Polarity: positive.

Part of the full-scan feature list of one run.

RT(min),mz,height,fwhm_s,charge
15.87,413.268,3.3e1,8,-
15.87,637.658,2.7e1,2,-
15.87,450.386,1.8e1,5,-
15.87,573.397,1.4e1,4,-
15.87,571.503,1.3e1,4,-
15.88,662.658,4.1e1,23,-
15.88,666.667,2.6e1,4,-
15.88,129.988,1.7e1,8,-
15.88,185.111,1.0e1,8,-
15.89,579.572,4.2e1,4,-
15.89,546.501,2.9e1,4,-
15.89,549.521,2.5e1,4,-
15.89,572.517,2.2e1,9,-
15.89,506.473,1.5e1,4,-
15.89,545.489,1.4e1,6,-
15.89,114.014,1.2e1,5,-
15.89,428.302,1.0e1,5,-
15.90,698.653,1.6e1,8,-
15.90,530.473,1.6e1,6,-
15.90,720.727,1.5e1,4,-
15.91,664.676,3.6e1,10,-
15.91,560.515,3.3e1,9,-
15.91,702.690,2.4e1,7,-
15.91,682.643,2.3e1,2,-
15.91,621.444,1.9e1,6,-
15.91,694.699,1.7e1,4,-
15.91,102.130,1.6e1,6,-
15.91,521.499,1.3e1,8,-
15.91,513.522,1.1e1,4,-
15.91,744.756,9.1e0,6,-
15.91,496.483,3.0e1,8,-
15.91,577.549,2.6e1,6,-
15.91,537.519,2.4e1,3,-
15.91,598.632,2.3e1,6,-
15.91,700.668,2.2e1,13,-
15.91,182.192,1.8e1,4,-
15.92,658.631,5.0e1,3,-
15.92,605.582,3.5e1,8,-
15.92,496.487,2.6e1,6,-
15.92,383.279,2.4e1,8,-
15.92,492.459,1.2e1,7,-
15.92,767.462,9.1e0,3,-
15.93,610.622,5.1e1,4,-
15.93,636.632,4.9e1,4,-
15.93,646.635,4.4e1,8,-
15.93,623.625,2.8e1,5,-
15.93,427.305,2.1e1,6,-
15.93,561.524,2.1e1,9,-
15.93,532.489,2.1e1,5,-
15.93,927.250,1.8e1,12,-
15.93,643.602,1.6e1,6,-
15.93,742.718,1.5e1,3,-
15.94,522.512,3.3e1,6,-
15.94,718.723,2.2e1,5,-
15.94,665.667,2.0e1,7,-
15.94,355.287,1.3e1,5,-
15.95,581.580,4.2e1,12,-
15.95,145.956,2.8e1,5,-
15.95,649.642,2.7e1,10,-
15.95,631.598,2.4e1,6,-
15.95,113.967,1.9e1,9,-
15.95,679.678,1.9e1,7,-
15.95,492.451,1.8e1,4,-
15.95,514.537,1.6e1,5,-
15.95,673.651,1.6e1,10,-
15.95,470.464,1.6e1,5,-
15.95,689.677,1.6e1,5,-
15.96,616.585,4.3e1,25,-
15.96,676.668,3.5e1,6,-
15.96,226.956,2.6e1,3,-
15.96,589.541,2.2e1,4,-
15.96,215.128,2.1e1,11,-
15.96,518.478,1.5e1,4,-
15.96,183.967,1.0e1,7,-
15.97,588.555,4.9e1,13,-
15.97,652.666,3.3e1,11,-
15.97,158.965,2.0e1,7,-
15.97,464.404,1.5e1,9,-
15.97,621.615,3.5e1,9,-
15.97,605.593,2.7e1,4,-
15.97,546.509,2.5e1,5,-
15.97,645.627,1.6e1,2,-
15.97,182.197,1.4e1,3,-
15.97,731.717,1.4e1,3,-
15.97,521.487,1.3e1,5,-
15.98,650.656,4.7e1,5,-
15.98,526.533,4.2e1,18,-
15.98,665.683,2.7e1,6,-
15.98,647.636,2.4e1,7,-
15.98,338.345,2.3e1,7,-
15.98,436.366,2.2e1,6,-
15.98,102.130,2.2e1,4,-
15.98,541.547,2.1e1,8,-
15.98,654.647,1.7e1,2,-
15.98,157.087,1.1e1,6,-
15.99,556.582,2.3e1,4,-
15.99,507.278,2.2e1,11,-
16.00,674.664,4.9e1,8,-
16.00,539.535,3.1e1,9,-
16.00,570.575,2.6e1,4,-
16.00,703.685,2.4e1,5,-
16.00,716.707,1.8e1,6,-
16.01,413.283,3.6e1,4,-
16.01,186.981,3.3e1,21,-
16.01,569.585,3.1e1,10,-
16.01,226.950,3.0e1,5,-
16.01,645.619,2.0e1,4,-
16.01,115.968,1.9e1,6,-
16.01,241.892,1.6e1,4,-
16.02,182.967,4.8e1,4,-
16.02,602.572,4.3e1,4,-
16.02,512.515,3.9e1,5,-
16.02,630.589,3.4e1,4,-
16.02,546.505,3.2e1,13,-
16.02,542.554,2.7e1,10,-
16.02,670.637,2.7e1,5,-
16.02,245.889,1.3e1,3,-
16.02,638.659,4.2e1,12,-
16.02,600.543,3.5e1,6,-
16.02,584.606,2.6e1,5,-
16.02,637.655,2.5e1,7,-
16.02,142.988,1.3e1,6,-
16.02,124.089,9.2e0,5,-
16.03,702.690,2.8e1,6,-
16.03,223.991,2.7e1,6,-
16.03,265.962,2.2e1,4,-
16.03,712.661,1.8e1,2,-
16.03,453.792,1.1e1,3,-
16.04,547.504,2.3e1,11,-
16.04,506.473,1.9e1,8,-
16.04,185.115,1.2e1,4,-
16.05,614.561,3.4e1,8,-
16.05,510.512,3.1e1,7,-
16.05,553.547,3.0e1,4,-
16.05,639.668,2.7e1,4,-
16.05,537.521,2.5e1,7,-
16.05,102.128,2.3e1,5,-
16.05,484.488,1.9e1,17,-
16.05,399.307,1.9e1,5,-
16.05,707.734,1.1e1,4,-
16.05,543.575,1.1e1,3,-
16.06,512.523,4.1e1,5,-
16.06,507.269,2.2e1,4,-
16.06,243.891,1.9e1,6,-
16.06,518.469,1.4e1,3,-
16.06,284.913,1.2e1,5,-
16.06,393.299,1.2e1,11,-
16.07,676.677,4.3e1,8,-
16.07,644.611,4.3e1,23,-
16.07,652.676,2.7e1,4,-
16.07,688.673,2.7e1,8,-
16.07,617.583,2.3e1,3,-
16.07,427.305,1.9e1,3,-
16.07,514.532,1.8e1,7,-
16.07,100.013,1.7e1,14,-
16.07,399.297,1.4e1,5,-
16.08,567.566,4.2e1,19,-
16.08,603.562,3.3e1,3,-
16.08,520.481,3.2e1,20,-
16.08,534.497,3.0e1,4,-
16.08,575.530,2.5e1,7,-
16.08,691.689,2.2e1,4,-
16.08,558.498,1.9e1,6,-
16.08,259.147,1.3e1,3,-
16.08,101.969,1.2e1,6,-
16.08,162.908,1.2e1,5,-
16.08,650.657,5.0e1,6,1
16.08,662.660,4.8e1,12,-
16.08,524.522,4.6e1,3,-
16.08,692.709,2.9e1,3,-
16.08,215.125,2.5e1,6,-
16.08,556.574,2.4e1,11,-
16.08,494.470,2.3e1,8,-
16.08,442.316,1.6e1,4,-
16.08,626.557,1.0e1,4,-
16.09,540.554,5.0e1,5,-
16.09,658.618,3.8e1,5,-
16.09,690.695,3.0e1,5,-
16.09,572.515,2.8e1,6,-
16.09,625.655,2.3e1,6,-
16.09,547.494,1.9e1,3,-
16.10,630.593,5.0e1,9,-
16.10,577.551,3.9e1,5,-
16.10,548.514,3.7e1,4,-
16.10,597.614,2.6e1,8,-
16.10,657.618,1.6e1,5,-
16.10,521.486,1.3e1,3,-
16.11,616.586,4.1e1,4,-
16.11,605.590,3.4e1,4,-
16.11,561.517,2.9e1,14,-
16.11,670.626,2.4e1,12,-
16.11,598.630,2.3e1,7,-
16.11,559.509,1.8e1,7,-
16.11,507.469,1.5e1,2,-
16.12,522.500,4.1e1,15,-
16.12,565.549,3.2e1,14,-
16.12,586.527,2.9e1,2,-
16.12,587.528,2.0e1,12,-
16.12,675.679,1.8e1,8,-
16.12,391.280,9.1e0,4,-
16.13,672.642,3.0e1,31,-
16.13,647.639,2.8e1,3,-
16.13,704.702,2.7e1,8,-
16.13,698.673,2.1e1,4,-
16.13,689.698,1.9e1,3,-
16.13,599.525,1.5e1,4,-
16.13,518.458,1.4e1,2,-
16.13,511.504,1.3e1,4,-
16.13,574.532,3.3e1,4,-
16.13,569.576,3.1e1,7,-
16.13,593.572,2.9e1,5,-
16.13,470.477,2.3e1,3,-
16.13,223.989,2.3e1,5,-
16.13,927.239,1.3e1,4,-
16.14,588.549,4.5e1,12,-
16.14,628.580,3.5e1,9,-
16.14,649.656,2.8e1,7,-
16.14,603.560,2.3e1,4,-
16.14,677.676,2.1e1,10,-
16.14,584.499,1.9e1,3,-
16.14,515.360,1.6e1,3,-
16.14,509.483,1.6e1,8,-
16.15,141.961,5.1e1,7,-
16.15,548.523,4.6e1,4,1
16.15,413.269,3.6e1,10,-
16.15,628.591,3.5e1,5,-
16.15,690.683,3.2e1,3,-
16.15,583.601,2.4e1,4,-
16.15,558.513,2.3e1,5,-
16.15,621.439,1.9e1,5,-
16.15,687.667,1.9e1,7,-
16.15,726.699,1.5e1,8,-
16.15,149.025,1.3e1,6,-
16.16,536.515,4.3e1,5,-
16.16,555.566,2.9e1,6,-
16.16,551.533,2.7e1,15,-
16.16,383.279,1.9e1,6,-
16.16,601.563,1.9e1,5,-
16.16,124.085,1.5e1,3,-
16.16,353.268,1.4e1,4,-
16.17,616.572,4.0e1,5,-
16.17,584.598,3.5e1,5,-
16.17,102.130,2.3e1,14,-
16.18,567.573,3.7e1,10,-
16.18,579.563,3.5e1,6,-
16.18,657.616,2.1e1,6,-
16.18,706.722,1.8e1,7,-
16.18,684.633,1.7e1,4,-
16.18,703.690,1.5e1,4,-
16.18,521.493,1.5e1,4,-
16.18,170.099,1.4e1,9,-
16.19,546.498,2.6e1,4,-
16.19,145.961,2.4e1,4,-
16.19,537.516,2.4e1,4,-
16.19,301.147,2.1e1,4,-
16.19,529.364,1.4e1,5,-
16.19,186.146,1.1e1,6,-
16.19,602.559,3.6e1,8,-
16.19,273.165,3.2e1,7,-
16.19,427.303,2.9e1,4,-
16.19,589.555,2.7e1,10,-
16.19,601.552,2.2e1,7,-
16.19,544.486,2.0e1,7,-
16.19,684.651,1.9e1,10,-
16.19,186.151,1.4e1,4,-
16.19,527.536,1.3e1,5,-
16.20,591.561,3.7e1,5,-
16.20,526.542,3.4e1,7,-
16.20,666.689,3.0e1,5,-
16.20,605.593,2.8e1,5,-
16.20,542.566,2.8e1,3,-
16.20,649.644,2.7e1,3,-
16.20,136.023,2.3e1,7,-
16.20,696.656,2.3e1,5,-
16.20,680.686,2.2e1,4,-
16.20,708.736,1.7e1,5,-
16.20,498.896,1.1e1,5,-
16.21,536.527,4.2e1,4,-
16.21,534.504,3.2e1,16,-
16.21,158.967,3.0e1,3,-
16.22,553.554,3.5e1,7,-
16.22,658.631,3.0e1,4,-
16.22,686.665,2.9e1,16,-
16.22,651.667,2.8e1,6,-
16.22,539.538,2.8e1,6,-
16.22,570.596,2.6e1,6,-
16.22,663.666,2.4e1,4,-
16.22,597.616,2.2e1,4,-
16.22,612.665,1.1e1,6,-
16.23,319.300,3.5e1,3,-
16.23,642.585,3.2e1,5,-
16.23,572.514,2.6e1,12,-
16.23,182.192,2.6e1,13,-
16.23,494.461,2.3e1,8,-
16.23,532.487,2.0e1,13,-
16.23,714.705,1.9e1,6,-
16.23,290.209,1.4e1,4,-
16.23,157.083,1.2e1,5,-
16.24,648.653,4.4e1,4,-
16.24,555.563,2.5e1,3,-
16.24,338.344,2.4e1,8,-
16.24,492.454,1.3e1,6,-
16.24,616.584,4.2e1,6,1
16.24,692.695,3.7e1,6,-
16.24,690.693,3.4e1,8,-
16.24,559.375,1.9e1,13,-
16.24,511.505,1.3e1,7,-
16.25,607.600,4.6e1,14,-
16.25,143.960,3.4e1,10,-
16.25,512.512,2.9e1,6,-
16.25,496.478,2.9e1,14,-
16.25,537.522,2.8e1,9,-
16.25,716.718,2.4e1,5,-
16.25,520.492,2.2e1,3,-
16.25,112.088,1.9e1,8,-
16.25,541.559,1.8e1,4,-
16.25,557.473,1.3e1,5,-
16.25,304.978,1.0e1,4,-
16.26,628.580,3.5e1,9,-
16.26,103.958,2.6e1,47,-
16.26,575.540,2.3e1,5,-
16.26,569.589,2.3e1,4,-
16.26,468.451,1.3e1,6,-
16.26,715.196,1.2e1,5,-
16.26,257.136,1.2e1,7,-
16.27,548.518,4.6e1,4,-
16.27,567.561,3.0e1,5,-
16.27,663.673,2.7e1,3,-
16.27,103.960,2.7e1,10,-
16.27,556.572,2.2e1,4,-
16.27,338.340,2.2e1,3,-
16.27,535.502,2.0e1,4,-
16.27,677.695,1.8e1,4,-
16.27,659.645,1.7e1,6,-
16.28,588.548,4.2e1,21,-
16.28,536.520,3.9e1,6,-
16.28,498.498,2.9e1,9,-
16.28,561.525,2.9e1,4,-
16.28,656.601,2.7e1,10,-
16.28,584.612,2.2e1,6,-
16.28,136.024,2.0e1,4,-
16.28,124.090,1.4e1,8,-
16.28,301.148,1.3e1,2,-
16.28,422.339,1.1e1,5,-
16.29,538.539,5.0e1,3,-
16.29,633.156,4.8e1,3,1
16.29,593.582,4.1e1,18,-
16.29,664.664,3.8e1,2,-
16.29,637.633,3.0e1,8,-
16.29,666.701,2.8e1,5,1
16.29,665.677,2.1e1,3,-
16.30,652.677,3.9e1,10,-
16.30,579.568,3.6e1,33,-
16.30,635.632,3.4e1,9,-
16.30,651.658,2.9e1,6,-
16.30,619.608,2.8e1,5,-
16.30,158.965,2.7e1,3,-
16.30,686.638,1.9e1,5,-
16.30,689.693,1.7e1,7,-
16.30,243.884,1.7e1,6,-
16.30,427.304,3.4e1,2,-
16.30,577.552,3.3e1,8,-
16.30,658.635,2.8e1,4,-
16.30,706.718,2.3e1,3,-
16.30,102.126,1.9e1,5,-
16.30,587.527,1.8e1,6,-
16.30,507.469,1.4e1,6,-
16.30,717.694,1.3e1,3,-
16.31,660.645,4.5e1,40,-
16.31,676.675,3.8e1,16,-
16.31,630.596,3.8e1,30,-
16.31,605.583,3.5e1,6,-
16.31,563.537,2.5e1,9,-
16.31,487.362,1.6e1,5,-
16.31,102.087,1.4e1,5,-
16.31,362.934,1.0e1,5,-
16.31,754.716,9.1e0,4,-
16.32,624.645,4.3e1,13,-
16.32,647.635,2.4e1,9,-
16.32,617.592,2.1e1,5,-
16.32,525.520,2.1e1,19,-
16.32,182.195,2.0e1,5,-
16.32,573.527,1.7e1,5,-
16.32,470.472,1.3e1,4,-
16.32,927.237,1.3e1,7,-
16.32,732.748,1.2e1,3,-
16.32,500.518,1.2e1,9,-
16.33,441.306,4.2e1,6,-
16.33,664.677,3.8e1,5,-
16.33,537.511,3.0e1,10,-
16.33,603.570,2.9e1,9,-
16.33,399.310,2.6e1,8,-
16.33,704.709,2.4e1,5,1
16.33,680.708,2.4e1,4,-
16.33,679.711,2.1e1,4,-
16.33,336.324,2.0e1,3,-
16.33,558.501,1.9e1,4,-
16.33,453.789,1.1e1,5,-
16.34,526.533,3.8e1,8,-
16.34,678.697,3.3e1,3,-
